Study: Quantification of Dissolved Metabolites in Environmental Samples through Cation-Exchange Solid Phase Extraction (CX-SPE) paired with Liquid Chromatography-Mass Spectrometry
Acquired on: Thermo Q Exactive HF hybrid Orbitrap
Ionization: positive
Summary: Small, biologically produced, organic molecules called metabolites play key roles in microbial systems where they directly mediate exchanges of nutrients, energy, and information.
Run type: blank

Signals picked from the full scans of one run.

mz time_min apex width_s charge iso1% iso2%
232.119 6.97 9.7e4 4 - - -
144.077 6.97 9.4e4 5 - - -
189.114 6.97 9.1e4 4 - - -
180.113 6.97 8.7e4 4 - - -
153.077 6.97 8.1e4 5 - - -
123.056 6.97 8.0e4 4 - - -
141.066 6.97 7.4e4 4 - - -
195.088 6.97 7.3e4 6 - - -
216.125 6.97 6.8e4 5 - - -
162.103 6.97 6.6e4 6 - - -
96.056 6.97 6.2e4 5 - - -
153.102 6.97 6.1e4 7 - - -
137.071 6.97 5.7e4 5 - - -
141.114 6.97 5.7e4 6 - - -
246.134 6.97 5.5e4 12 - - -
121.076 6.97 5.4e4 5 - - -
155.082 6.97 5.2e4 6 - - -
243.135 6.97 5.0e4 5 - - -
217.108 6.97 4.3e4 5 - - -
245.151 6.97 4.0e4 4 - - -
120.056 6.97 3.7e4 10 - - -
84.045 6.97 3.4e4 172 - - -
162.113 6.98 4.2e4 18 - - -
105.045 7.00 1.0e5 16 - - -
108.081 7.00 2.3e4 53 - - -
150.092 7.00 1.8e4 31 - - -
112.062 7.01 2.7e4 24 - - -
122.060 7.01 2.7e4 22 - - -
318.301 7.01 2.0e4 11 - - -
240.142 7.01 2.0e4 17 - - -
564.259 7.01 1.9e4 6 - - -
429.279 7.01 1.8e4 14 - - -
373.234 7.03 2.5e4 22 - - -
247.166 7.03 2.3e4 33 - - -
217.089 7.03 1.9e4 4 - - -
82.946 7.03 1.8e4 16 - - -
180.109 7.03 1.6e4 11 - - -
105.034 7.03 1.6e4 6 - - -
152.071 7.04 3.8e4 28 - - -
96.058 7.04 3.1e4 126 - - -
84.081 7.04 2.4e4 20 - - -
198.112 7.04 2.1e4 10 - - -
173.071 7.04 2.0e4 11 - - -
136.076 7.04 1.9e4 14 - - -
151.033 7.04 1.9e4 19 - - -
714.211 7.04 1.8e4 7 - - -
523.232 7.04 1.8e4 11 - - -
126.055 7.04 1.8e4 9 - - -
393.291 7.04 1.7e4 6 - - -
89.108 7.06 2.8e4 38 - - -
163.087 7.06 2.0e4 19 - - -
189.074 7.06 1.8e4 5 - - -
431.287 7.08 3.5e4 15 - - -
368.601 7.08 3.4e4 21 - - -
222.113 7.08 1.6e4 8 - - -
261.121 7.09 2.3e4 35 - - -
220.133 7.09 2.2e4 14 - - -
370.075 7.09 1.6e4 7 - - -
181.034 7.11 3.1e4 32 - - -
250.942 7.11 2.5e4 27 - - -
616.264 7.11 2.3e4 39 - - -
140.071 7.11 2.1e4 73 - - -
216.067 7.11 2.1e4 8 - - -
284.197 7.11 1.9e4 9 - - -
680.995 7.12 1.9e4 8 - - -
304.176 7.12 1.8e4 15 - - -
224.092 7.12 1.8e4 5 - - -
156.102 7.14 2.4e4 13 - - -
208.170 7.14 2.3e4 10 - - -
144.102 7.15 4.8e4 22 - - -
281.150 7.15 3.8e4 38 - - -
153.066 7.15 2.4e4 15 - - -
314.018 7.15 2.0e4 5 - - -
226.054 7.17 1.9e4 10 - - -
680.481 7.17 1.7e4 12 - - -
105.045 7.19 1.0e5 9 - - -
148.097 7.19 3.0e4 51 - - -
430.020 7.19 2.0e4 22 - - -
146.118 7.19 2.0e4 7 - - -
410.184 7.20 2.9e4 32 - - -
178.058 7.20 2.4e4 27 - - -
338.161 7.20 2.4e4 13 - - -
136.076 7.20 2.2e4 15 - - -
658.251 7.20 2.0e4 4 - - -
102.055 7.20 2.0e4 16 - - -
349.995 7.20 1.8e4 9 - - -
211.868 7.20 1.6e4 17 - - -
474.647 7.22 2.6e4 22 - - -
167.082 7.22 1.7e4 7 - - -
245.096 7.22 1.6e4 12 - - -
396.169 7.23 4.1e4 96 - - -
212.165 7.23 1.7e4 11 - - -
76.076 7.25 7.9e4 20 - - -
144.928 7.25 2.3e4 28 - - -
149.014 7.25 1.8e4 11 - - -
167.118 7.25 1.6e4 7 - - -
580.688 7.26 3.1e4 13 - - -
466.991 7.26 2.4e4 61 - - -
227.254 7.26 2.4e4 20 - - -
164.107 7.26 2.0e4 19 - - -
335.159 7.26 1.9e4 22 - - -
318.301 7.26 1.8e4 11 - - -
88.022 7.26 1.8e4 21 - - -
185.165 7.26 1.6e4 15 - - -
229.155 7.28 5.9e4 14 - - -
166.050 7.28 2.0e4 15 - - -
448.165 7.29 2.6e4 7 - - -
421.174 7.29 2.1e4 16 - - -
158.097 7.29 1.9e4 17 - - -
235.913 7.31 2.5e4 34 - - -
198.149 7.33 2.6e4 26 - - -
551.211 7.33 2.5e4 22 - - -
100.051 7.34 2.8e4 8 - - -
371.229 7.34 1.8e4 24 - - -
261.160 7.34 1.7e4 9 - - -
176.092 7.34 1.6e4 8 - - -
352.047 7.36 2.1e4 23 - - -
148.112 7.37 1.8e4 22 - - -
463.137 7.37 1.8e4 7 - - -
140.107 7.37 1.7e4 9 - - -
86.097 7.39 3.7e4 21 - - -
131.163 7.39 2.7e4 142 - - -
143.154 7.39 2.7e4 14 - - -
252.940 7.39 2.3e4 10 - - -
146.081 7.40 7.5e4 16 - - -
332.139 7.40 3.6e4 6 - - -
524.216 7.40 3.2e4 9 - - -
224.092 7.40 2.3e4 11 - - -
235.108 7.40 2.3e4 22 - - -
135.044 7.40 2.2e4 23 - - -
103.956 7.40 2.1e4 12 - - -
168.063 7.42 5.1e4 14 - - -
149.060 7.42 1.8e4 12 - - -
111.044 7.43 7.7e4 14 - - -
117.049 7.43 5.9e4 10 - - -
95.050 7.43 3.1e4 34 - - -
88.022 7.43 2.9e4 49 - - -
453.191 7.43 2.8e4 77 - - -
410.375 7.43 2.1e4 6 - - -
232.137 7.43 2.0e4 9 - - -
657.256 7.45 4.5e4 21 - - -
181.097 7.45 3.4e4 86 - - -
170.166 7.45 2.0e4 12 - - -
412.390 7.47 8.3e4 5 - - -
195.088 7.47 6.4e4 6 - - -
215.103 7.47 4.4e4 19 - - -
90.056 7.47 2.7e4 25 - - -
68.050 7.47 2.2e4 77 - - -
189.113 7.48 1.4e5 5 - - -
134.071 7.48 1.4e5 7 - - -
184.108 7.48 1.3e5 5 - - -
143.118 7.48 1.3e5 6 - - -
131.082 7.48 1.3e5 5 - - -
114.067 7.48 1.3e5 4 - - -
113.083 7.48 1.3e5 4 - - -
195.124 7.48 1.3e5 4 - - -
108.056 7.48 1.2e5 6 - - -
138.066 7.48 1.2e5 4 - - -
232.120 7.48 1.2e5 4 - - -
229.119 7.48 1.2e5 23 - - -
198.124 7.48 1.2e5 78 - - -
143.082 7.48 1.2e5 4 - - -
216.124 7.48 1.0e5 5 - - -
188.093 7.48 1.0e5 6 - - -
144.077 7.48 9.6e4 6 - - -
180.113 7.48 9.6e4 5 - - -
96.056 7.48 9.3e4 4 - - -
164.119 7.48 8.6e4 5 - - -
141.066 7.48 8.6e4 17 - - -
123.056 7.48 8.3e4 6 - - -
162.103 7.48 8.1e4 5 - - -
151.087 7.48 7.9e4 4 - - -
153.077 7.48 7.6e4 4 - - -
246.135 7.48 7.0e4 6 - - -
139.123 7.48 6.9e4 5 - - -
107.061 7.48 6.7e4 4 - - -
127.050 7.48 6.3e4 20 - - -
187.120 7.48 6.2e4 5 - - -
141.114 7.48 6.1e4 5 - - -
239.149 7.48 5.9e4 5 - - -
273.147 7.48 5.6e4 6 - - -
279.159 7.48 5.2e4 12 - - -
217.108 7.48 5.0e4 6 - - -
169.097 7.48 4.8e4 5 - - -
160.108 7.48 4.8e4 6 - - -
243.135 7.48 4.8e4 4 - - -
137.107 7.48 4.6e4 9 - - -
84.081 7.48 4.5e4 16 - - -
245.114 7.48 4.4e4 7 - - -
121.076 7.48 4.3e4 10 - - -
202.180 7.48 4.2e4 22 - - -
153.066 7.48 3.8e4 11 - - -
128.071 7.50 1.2e5 15 - - -
358.163 7.50 3.2e4 73 - - -
152.071 7.50 3.1e4 44 - - -
211.294 7.51 3.8e4 55 - - -
212.902 7.51 3.5e4 11 - - -
112.040 7.53 9.5e4 11 - - -
340.123 7.53 5.7e4 33 - - -
579.688 7.53 4.2e4 13 - - -
